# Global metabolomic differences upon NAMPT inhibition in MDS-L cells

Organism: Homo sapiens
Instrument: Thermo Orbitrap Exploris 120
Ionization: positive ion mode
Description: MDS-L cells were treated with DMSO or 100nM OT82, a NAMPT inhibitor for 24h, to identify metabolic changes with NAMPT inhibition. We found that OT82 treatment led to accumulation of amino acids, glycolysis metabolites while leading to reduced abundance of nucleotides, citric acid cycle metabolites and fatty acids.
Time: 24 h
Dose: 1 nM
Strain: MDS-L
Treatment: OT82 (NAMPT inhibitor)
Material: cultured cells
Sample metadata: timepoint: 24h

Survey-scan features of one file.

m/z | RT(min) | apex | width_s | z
792.591 | 2.26 | 2.8e4 | 4 | -
85.076 | 2.26 | 5.0e5 | 4 | -
128.118 | 2.26 | 2.4e5 | 1 | -
87.092 | 2.26 | 2.2e5 | 1 | -
209.154 | 2.26 | 1.7e5 | 2 | -
126.103 | 2.26 | 1.5e5 | 1 | -
182.009 | 2.26 | 1.2e5 | 2 | -
112.087 | 2.26 | 9.6e4 | 1 | -
568.218 | 2.26 | 8.8e4 | 1 | -
97.076 | 2.26 | 6.6e4 | 4 | -
550.270 | 2.26 | 4.5e4 | 2 | -
781.555 | 2.26 | 4.5e4 | 8 | -
422.784 | 2.26 | 3.9e4 | 2 | -
173.078 | 2.26 | 3.4e4 | 9 | -
718.575 | 2.26 | 3.0e4 | 5 | -
72.081 | 2.26 | 3.0e4 | 9 | -
326.378 | 2.27 | 4.6e5 | 2 | 1
596.250 | 2.27 | 1.5e5 | 1 | 1
153.113 | 2.27 | 7.1e4 | 2 | -
686.439 | 2.27 | 6.2e4 | 17 | -
680.481 | 2.27 | 5.8e4 | 6 | -
398.363 | 2.27 | 5.5e4 | 3 | -
199.180 | 2.27 | 5.1e4 | 13 | -
323.123 | 2.27 | 5.1e4 | 1 | -
371.277 | 2.27 | 4.3e4 | 3 | -
473.345 | 2.27 | 4.2e4 | 5 | -
169.145 | 2.27 | 3.6e4 | 3 | -
468.390 | 2.27 | 3.4e4 | 1 | -
716.560 | 2.27 | 2.9e4 | 6 | -
833.587 | 2.27 | 2.8e4 | 5 | -
238.907 | 2.27 | 2.8e4 | 6 | -
502.317 | 2.27 | 1.3e5 | 1 | 1
131.974 | 2.27 | 6.9e4 | 7 | -
547.163 | 2.27 | 4.1e4 | 1 | -
244.227 | 2.27 | 3.8e4 | 2 | -
429.319 | 2.27 | 3.0e4 | 4 | -
570.238 | 2.28 | 6.9e4 | 1 | -
444.275 | 2.28 | 6.4e4 | 2 | -
416.374 | 2.29 | 5.0e4 | 3 | -
316.248 | 2.29 | 3.5e4 | 3 | -
603.419 | 2.29 | 7.2e4 | 2 | 2
435.212 | 2.29 | 5.4e4 | 1 | -
627.910 | 2.29 | 5.2e4 | 2 | 2
458.288 | 2.29 | 5.0e4 | 2 | -
344.280 | 2.29 | 4.5e4 | 3 | -
625.432 | 2.29 | 4.4e4 | 2 | 2
548.291 | 2.29 | 4.4e4 | 1 | -
646.474 | 2.29 | 4.3e4 | 2 | -
444.251 | 2.29 | 2.0e5 | 2 | 1
321.204 | 2.29 | 2.0e5 | 2 | 1
327.214 | 2.29 | 1.2e5 | 6 | -
421.175 | 2.29 | 1.2e5 | 1 | -
605.897 | 2.29 | 8.2e4 | 2 | 2
602.448 | 2.29 | 7.3e4 | 2 | -
586.362 | 2.29 | 4.4e4 | 2 | -
350.290 | 2.29 | 4.0e4 | 4 | -
607.403 | 2.29 | 3.7e4 | 2 | -
583.884 | 2.30 | 1.1e5 | 2 | 2
563.377 | 2.30 | 5.2e4 | 1 | -
333.204 | 2.30 | 5.1e4 | 2 | -
115.076 | 2.30 | 3.7e4 | 2 | -
213.142 | 2.30 | 2.8e4 | 9 | -
421.199 | 2.30 | 2.8e4 | 3 | -
113.071 | 2.30 | 4.8e5 | 1 | -
430.259 | 2.30 | 4.6e5 | 1 | 1
478.236 | 2.30 | 4.3e5 | 1 | 1
407.183 | 2.30 | 4.3e5 | 2 | 1
83.060 | 2.30 | 3.1e5 | 1 | -
559.393 | 2.30 | 1.9e5 | 1 | 2
251.128 | 2.30 | 1.4e5 | 2 | -
558.422 | 2.30 | 1.1e5 | 2 | 1
163.098 | 2.30 | 1.1e5 | 4 | -
581.406 | 2.30 | 1.1e5 | 2 | 2
455.160 | 2.30 | 9.8e4 | 1 | -
450.204 | 2.30 | 9.1e4 | 1 | -
433.178 | 2.30 | 7.1e4 | 1 | -
564.348 | 2.30 | 6.0e4 | 2 | 2
263.128 | 2.30 | 4.4e4 | 2 | -
178.068 | 2.30 | 3.6e4 | 2 | -
452.202 | 2.30 | 3.6e4 | 1 | -
457.157 | 2.30 | 3.5e4 | 1 | -
561.871 | 2.31 | 1.4e5 | 2 | 2
514.395 | 2.31 | 1.2e5 | 2 | -
179.093 | 2.31 | 6.1e4 | 6 | -
663.454 | 2.31 | 4.9e4 | 6 | -
449.294 | 2.31 | 4.7e4 | 8 | -
539.857 | 2.31 | 2.9e5 | 2 | 2
537.380 | 2.31 | 2.7e5 | 2 | 2
470.369 | 2.31 | 1.3e5 | 2 | 1
542.335 | 2.31 | 8.6e4 | 2 | 2
342.300 | 2.31 | 7.0e4 | 2 | -
319.224 | 2.31 | 6.9e4 | 5 | 1
297.242 | 2.31 | 3.7e4 | 3 | -
551.395 | 2.31 | 3.4e4 | 1 | 2
380.350 | 2.31 | 3.0e4 | 3 | -
419.183 | 2.32 | 2.9e5 | 2 | 1
414.228 | 2.32 | 2.7e5 | 2 | 1
397.201 | 2.32 | 8.4e4 | 2 | 1
475.324 | 2.32 | 6.5e4 | 3 | 1
529.382 | 2.32 | 3.6e4 | 1 | -
440.243 | 2.32 | 3.2e4 | 2 | -
515.367 | 2.32 | 3.4e5 | 2 | 2
517.844 | 2.32 | 3.1e5 | 2 | 2
431.298 | 2.32 | 1.2e5 | 2 | -
520.322 | 2.32 | 1.1e5 | 2 | 2
495.831 | 2.33 | 4.9e5 | 1 | 2
342.337 | 2.33 | 1.8e5 | 4 | 1
209.154 | 2.33 | 1.6e5 | 1 | -
387.272 | 2.33 | 1.5e5 | 2 | 1
498.309 | 2.33 | 1.4e5 | 2 | 2
426.343 | 2.33 | 9.9e4 | 2 | -
382.316 | 2.33 | 7.4e4 | 1 | -
507.369 | 2.33 | 5.4e4 | 1 | 2
509.847 | 2.33 | 3.3e4 | 2 | -
194.154 | 2.33 | 3.3e4 | 6 | -
338.290 | 2.33 | 5.1e4 | 2 | -
414.240 | 2.33 | 4.9e4 | 1 | -
321.264 | 2.33 | 2.8e4 | 1 | -
471.340 | 2.34 | 4.4e5 | 2 | 2
476.296 | 2.34 | 2.6e5 | 1 | 2
343.246 | 2.34 | 1.4e5 | 2 | 1
391.165 | 2.34 | 6.4e4 | 1 | -
485.356 | 2.34 | 5.6e4 | 2 | 2
487.834 | 2.34 | 4.5e4 | 1 | 2
277.237 | 2.34 | 4.3e4 | 1 | -
243.136 | 2.34 | 4.0e4 | 2 | -
176.106 | 2.34 | 3.7e4 | 1 | -
366.321 | 2.34 | 3.5e4 | 1 | -
115.123 | 2.34 | 2.9e4 | 6 | -
83.061 | 2.34 | 5.1e5 | 2 | -
99.055 | 2.34 | 3.7e5 | 2 | -
454.283 | 2.34 | 3.2e5 | 1 | 2
140.082 | 2.34 | 2.3e5 | 1 | -
128.118 | 2.34 | 2.0e5 | 1 | -
299.219 | 2.34 | 1.6e5 | 2 | 1
312.230 | 2.34 | 1.3e5 | 2 | -
289.154 | 2.34 | 9.1e4 | 2 | -
98.071 | 2.34 | 6.6e4 | 2 | -
95.061 | 2.34 | 6.4e4 | 1 | -
322.295 | 2.34 | 5.4e4 | 2 | -
219.195 | 2.34 | 5.2e4 | 2 | -
108.068 | 2.34 | 4.7e4 | 2 | -
339.172 | 2.34 | 3.9e4 | 1 | -
107.061 | 2.34 | 3.3e4 | 1 | -
508.283 | 2.34 | 3.1e4 | 1 | -
294.264 | 2.34 | 2.9e4 | 2 | -
449.327 | 2.34 | 4.8e5 | 2 | 2
267.172 | 2.34 | 2.9e5 | 2 | 1
708.512 | 2.34 | 2.4e5 | 6 | 1
384.230 | 2.34 | 1.5e5 | 1 | 1
685.436 | 2.34 | 1.2e5 | 16 | -
241.177 | 2.34 | 1.0e5 | 2 | -
361.154 | 2.34 | 6.6e4 | 1 | -
463.343 | 2.34 | 4.7e4 | 2 | -
440.814 | 2.34 | 3.5e4 | 1 | -
465.821 | 2.34 | 3.5e4 | 2 | 2
322.238 | 2.34 | 3.3e4 | 1 | -
880.621 | 2.34 | 3.2e4 | 1 | -
432.269 | 2.35 | 3.9e5 | 1 | 2
427.314 | 2.35 | 3.8e5 | 2 | 2
368.352 | 2.35 | 1.8e5 | 3 | -
358.296 | 2.35 | 1.5e5 | 3 | 1
309.326 | 2.35 | 1.2e5 | 3 | 1
836.594 | 2.35 | 8.8e4 | 2 | 1
235.169 | 2.35 | 6.3e4 | 2 | -
408.362 | 2.35 | 4.2e4 | 2 | -
841.550 | 2.35 | 3.4e4 | 1 | -
407.779 | 2.36 | 3.6e5 | 2 | 2
410.256 | 2.36 | 3.1e5 | 2 | 2
792.569 | 2.36 | 1.6e5 | 2 | 1
388.212 | 2.36 | 2.4e5 | 2 | 1
330.264 | 2.36 | 1.9e5 | 3 | -
163.075 | 2.36 | 9.7e4 | 2 | -
601.205 | 2.36 | 8.8e4 | 2 | 1
388.243 | 2.36 | 7.6e4 | 2 | 2
797.524 | 2.36 | 7.3e4 | 2 | 1
343.155 | 2.36 | 6.8e4 | 1 | -
313.237 | 2.36 | 5.5e4 | 2 | -
624.281 | 2.36 | 4.1e4 | 1 | -
686.201 | 2.36 | 3.0e4 | 5 | -
748.543 | 2.37 | 3.1e5 | 2 | 1
440.421 | 2.37 | 2.1e5 | 1 | 1
753.497 | 2.37 | 1.9e5 | 2 | -
411.094 | 2.37 | 1.2e5 | 1 | -
250.178 | 2.37 | 4.2e4 | 11 | -
320.864 | 2.37 | 3.5e4 | 4 | -
351.193 | 2.37 | 3.5e4 | 2 | -
704.516 | 2.37 | 4.2e5 | 1 | 1
198.185 | 2.37 | 1.1e5 | 2 | -
656.931 | 2.37 | 8.2e4 | 1 | -
371.327 | 2.37 | 7.4e4 | 5 | -
92.057 | 2.37 | 4.4e4 | 4 | -
118.123 | 2.37 | 3.0e4 | 1 | -
754.719 | 2.37 | 2.9e4 | 1 | -
709.471 | 2.38 | 1.7e5 | 2 | 1
393.309 | 2.38 | 1.1e5 | 5 | -
459.356 | 2.38 | 7.4e4 | 2 | -
654.454 | 2.38 | 6.3e4 | 2 | -
445.256 | 2.38 | 5.4e4 | 2 | -
243.942 | 2.38 | 4.1e4 | 10 | -
765.724 | 2.38 | 4.1e4 | 4 | -
135.003 | 2.38 | 4.0e4 | 9 | -
134.095 | 2.38 | 3.4e4 | 4 | -
133.905 | 2.38 | 3.2e4 | 4 | -
660.490 | 2.38 | 4.7e5 | 2 | 1
665.445 | 2.38 | 2.6e5 | 2 | 1
383.204 | 2.38 | 1.0e5 | 2 | -
634.917 | 2.38 | 7.4e4 | 1 | 2
707.170 | 2.38 | 5.3e4 | 4 | -
66.034 | 2.38 | 4.7e4 | 7 | -
134.097 | 2.38 | 4.4e4 | 2 | -
105.042 | 2.38 | 3.5e4 | 3 | -
702.214 | 2.38 | 3.2e4 | 2 | -
145.979 | 2.38 | 3.1e4 | 1 | -
268.300 | 2.38 | 9.2e4 | 4 | -
122.097 | 2.38 | 2.9e4 | 4 | -
621.419 | 2.39 | 4.0e5 | 1 | 1
80.037 | 2.39 | 2.5e5 | 85 | -
612.904 | 2.39 | 1.3e5 | 1 | 2
79.029 | 2.39 | 1.1e5 | 88 | -
493.314 | 2.39 | 9.3e4 | 1 | -
632.440 | 2.39 | 6.8e4 | 1 | -
99.014 | 2.39 | 6.1e4 | 4 | -
306.264 | 2.39 | 5.5e4 | 1 | -
305.157 | 2.39 | 4.3e4 | 2 | -
90.216 | 2.39 | 4.0e4 | 4 | -
644.494 | 2.39 | 3.9e4 | 1 | -
242.096 | 2.39 | 3.5e4 | 4 | -
112.520 | 2.39 | 3.3e4 | 5 | -
577.393 | 2.39 | 4.1e5 | 1 | 1
405.261 | 2.39 | 2.0e5 | 1 | -
610.427 | 2.39 | 1.0e5 | 2 | 2
449.287 | 2.39 | 9.9e4 | 1 | -
428.373 | 2.39 | 9.0e4 | 4 | -
600.469 | 2.39 | 4.8e4 | 2 | -
488.359 | 2.39 | 4.6e4 | 1 | -
164.930 | 2.39 | 2.9e4 | 2 | -
588.414 | 2.40 | 1.4e5 | 2 | 2
356.279 | 2.40 | 6.3e4 | 1 | -
400.306 | 2.40 | 6.2e4 | 1 | -
384.311 | 2.40 | 5.6e4 | 1 | -
530.839 | 2.40 | 3.4e4 | 14 | -
175.131 | 2.40 | 3.2e4 | 4 | -
533.366 | 2.40 | 5.0e5 | 2 | 1
430.389 | 2.40 | 2.7e5 | 4 | 1
568.879 | 2.40 | 2.4e5 | 2 | 2
361.235 | 2.40 | 1.5e5 | 2 | -
590.892 | 2.40 | 1.2e5 | 2 | 2
593.369 | 2.40 | 6.6e4 | 2 | -
556.442 | 2.40 | 6.0e4 | 2 | -
349.272 | 2.40 | 4.1e4 | 2 | -
567.892 | 2.40 | 4.0e4 | 2 | -
169.170 | 2.40 | 2.8e4 | 27 | -
708.170 | 2.40 | 2.8e4 | 3 | -
566.401 | 2.41 | 1.8e5 | 1 | 2
405.168 | 2.41 | 6.5e4 | 1 | -
571.356 | 2.41 | 6.2e4 | 2 | 2
508.857 | 2.41 | 5.3e4 | 16 | -
360.463 | 2.41 | 4.4e4 | 2 | -
152.995 | 2.41 | 4.0e4 | 2 | -
489.340 | 2.41 | 5.0e5 | 2 | 1
546.865 | 2.41 | 3.2e5 | 1 | 2
279.159 | 2.41 | 2.1e5 | 2 | -
544.388 | 2.41 | 2.0e5 | 2 | 2
512.416 | 2.41 | 8.7e4 | 1 | -
468.390 | 2.42 | 1.1e5 | 2 | -
149.023 | 2.42 | 1.0e5 | 2 | -
468.102 | 2.42 | 9.7e4 | 7 | -
549.343 | 2.42 | 9.4e4 | 2 | 2
301.141 | 2.42 | 4.3e4 | 1 | -
189.070 | 2.42 | 3.6e4 | 6 | -
440.358 | 2.42 | 5.1e5 | 2 | 1
524.852 | 2.42 | 3.7e5 | 2 | 2
522.374 | 2.42 | 2.4e5 | 2 | 2
527.330 | 2.42 | 1.2e5 | 2 | 2
469.099 | 2.42 | 7.0e4 | 7 | -
167.129 | 2.42 | 4.9e4 | 3 | -
832.583 | 2.42 | 3.4e4 | 3 | -
401.287 | 2.43 | 3.6e5 | 2 | 1
396.332 | 2.43 | 1.4e5 | 2 | -
424.363 | 2.43 | 4.9e4 | 2 | -
159.969 | 2.43 | 4.5e4 | 4 | -
291.229 | 2.43 | 4.3e4 | 2 | -
88.509 | 2.43 | 3.4e4 | 2 | -
164.930 | 2.43 | 2.9e4 | 7 | -
502.839 | 2.43 | 3.7e5 | 2 | 2
500.361 | 2.43 | 2.8e5 | 2 | 2
153.113 | 2.43 | 1.0e5 | 3 | -
72.081 | 2.43 | 7.5e4 | 1 | -
380.337 | 2.43 | 7.0e4 | 1 | -
155.129 | 2.43 | 6.2e4 | 2 | -
514.377 | 2.43 | 5.7e4 | 1 | -
152.118 | 2.43 | 4.7e4 | 3 | -
151.098 | 2.43 | 3.7e4 | 3 | -
357.262 | 2.43 | 2.0e5 | 2 | 1
505.317 | 2.43 | 1.8e5 | 2 | 2
179.093 | 2.43 | 9.6e4 | 3 | -
523.267 | 2.43 | 6.1e4 | 1 | -
402.409 | 2.43 | 5.9e4 | 3 | -
492.364 | 2.43 | 5.6e4 | 2 | 2
352.305 | 2.43 | 5.5e4 | 2 | -
482.813 | 2.43 | 5.3e4 | 1 | 2
385.379 | 2.43 | 4.2e4 | 5 | -
352.292 | 2.43 | 3.9e4 | 4 | -
516.855 | 2.43 | 3.0e4 | 2 | -
478.348 | 2.44 | 3.7e5 | 2 | 2
483.304 | 2.44 | 2.3e5 | 2 | 2
313.235 | 2.44 | 2.3e5 | 2 | 1
556.860 | 2.44 | 8.6e4 | 14 | -
336.311 | 2.44 | 7.8e4 | 2 | -
494.842 | 2.44 | 4.1e4 | 1 | 2
308.280 | 2.44 | 4.0e4 | 2 | -
467.102 | 2.44 | 2.7e5 | 7 | -
110.071 | 2.44 | 1.2e5 | 2 | -
163.098 | 2.44 | 1.2e5 | 3 | -
349.236 | 2.44 | 9.0e4 | 2 | 1
122.071 | 2.44 | 7.9e4 | 2 | -
269.209 | 2.44 | 5.9e4 | 2 | -
184.889 | 2.44 | 4.6e4 | 15 | -
291.253 | 2.44 | 4.3e4 | 2 | -
82.053 | 2.44 | 4.3e4 | 2 | -
299.110 | 2.44 | 3.4e4 | 25 | -
138.066 | 2.44 | 3.1e4 | 2 | -
149.082 | 2.44 | 3.0e4 | 5 | -
456.335 | 2.45 | 2.9e5 | 2 | 2
140.082 | 2.45 | 2.8e5 | 3 | -
461.290 | 2.45 | 2.6e5 | 2 | 2
123.079 | 2.45 | 2.2e5 | 2 | -
98.071 | 2.45 | 1.4e5 | 2 | -
97.076 | 2.45 | 1.2e5 | 2 | -
95.061 | 2.45 | 9.3e4 | 2 | -
70.065 | 2.45 | 7.8e4 | 2 | -
108.068 | 2.45 | 7.6e4 | 1 | -
107.061 | 2.45 | 6.6e4 | 4 | -
459.236 | 2.45 | 5.8e4 | 1 | -
136.087 | 2.45 | 5.2e4 | 2 | -
161.082 | 2.45 | 5.2e4 | 6 | -
74.060 | 2.45 | 4.8e4 | 1 | -
460.799 | 2.45 | 4.5e4 | 1 | 2
472.828 | 2.45 | 4.2e4 | 2 | -
96.056 | 2.45 | 3.5e4 | 2 | -
470.350 | 2.45 | 3.1e4 | 2 | -
160.074 | 2.45 | 2.9e4 | 3 | -
441.264 | 2.45 | 2.8e4 | 1 | -
434.322 | 2.45 | 2.3e5 | 2 | 2
473.309 | 2.45 | 3.8e4 | 1 | -
429.283 | 2.45 | 2.8e4 | 1 | -
439.277 | 2.46 | 3.3e5 | 2 | 2
111.020 | 2.46 | 2.7e5 | 9 | -
371.183 | 2.46 | 1.1e5 | 1 | 1
103.956 | 2.46 | 6.5e4 | 7 | -
443.240 | 2.46 | 5.4e4 | 5 | -
850.610 | 2.46 | 5.2e4 | 1 | 1
855.566 | 2.46 | 3.4e4 | 2 | -
111.522 | 2.46 | 2.9e4 | 4 | -
417.264 | 2.46 | 3.5e5 | 2 | 2
414.786 | 2.46 | 2.8e5 | 2 | 2
708.512 | 2.46 | 1.6e5 | 10 | 1
806.585 | 2.46 | 1.1e5 | 2 | 1
592.327 | 2.46 | 6.5e4 | 2 | -
258.243 | 2.46 | 6.1e4 | 4 | -
394.259 | 2.46 | 4.7e4 | 1 | -
569.252 | 2.46 | 3.1e4 | 1 | -
828.810 | 2.46 | 3.1e4 | 12 | -
811.539 | 2.47 | 6.4e4 | 2 | 1
462.147 | 2.47 | 2.8e4 | 6 | -
767.513 | 2.47 | 1.1e5 | 2 | 1
395.251 | 2.47 | 1.1e5 | 2 | 2
394.329 | 2.47 | 3.7e4 | 1 | -
762.558 | 2.47 | 1.4e5 | 2 | 1
722.506 | 2.47 | 4.9e4 | 2 | 1
685.952 | 2.47 | 3.1e4 | 2 | 2
727.461 | 2.47 | 2.8e4 | 2 | 1
718.532 | 2.48 | 1.9e5 | 2 | 1
723.487 | 2.48 | 1.4e5 | 2 | 1
678.479 | 2.48 | 7.4e4 | 2 | 1
663.939 | 2.48 | 4.3e4 | 2 | 2
487.325 | 2.48 | 4.0e4 | 1 | -
448.291 | 2.48 | 2.6e5 | 11 | -
683.434 | 2.48 | 4.2e4 | 3 | -
443.298 | 2.48 | 3.6e4 | 2 | -
674.505 | 2.49 | 3.0e5 | 2 | 1
634.453 | 2.49 | 9.8e4 | 2 | 1
644.403 | 2.49 | 4.5e4 | 2 | 2
399.272 | 2.49 | 4.2e4 | 1 | -
710.518 | 2.49 | 2.9e4 | 8 | -
679.461 | 2.49 | 1.7e5 | 2 | 1
602.351 | 2.49 | 8.3e4 | 2 | 1
617.435 | 2.49 | 5.5e4 | 2 | 2
487.340 | 2.49 | 5.3e4 | 2 | -
639.408 | 2.49 | 5.1e4 | 2 | 1
579.275 | 2.49 | 4.8e4 | 2 | 1
641.926 | 2.49 | 4.7e4 | 2 | 2
639.448 | 2.49 | 4.3e4 | 2 | 2
427.221 | 2.49 | 4.1e4 | 3 | -
355.245 | 2.49 | 3.9e4 | 2 | -
363.298 | 2.49 | 3.0e4 | 1 | -
635.435 | 2.50 | 2.0e5 | 2 | 1
590.427 | 2.50 | 1.0e5 | 2 | 1
619.913 | 2.50 | 7.3e4 | 2 | 2
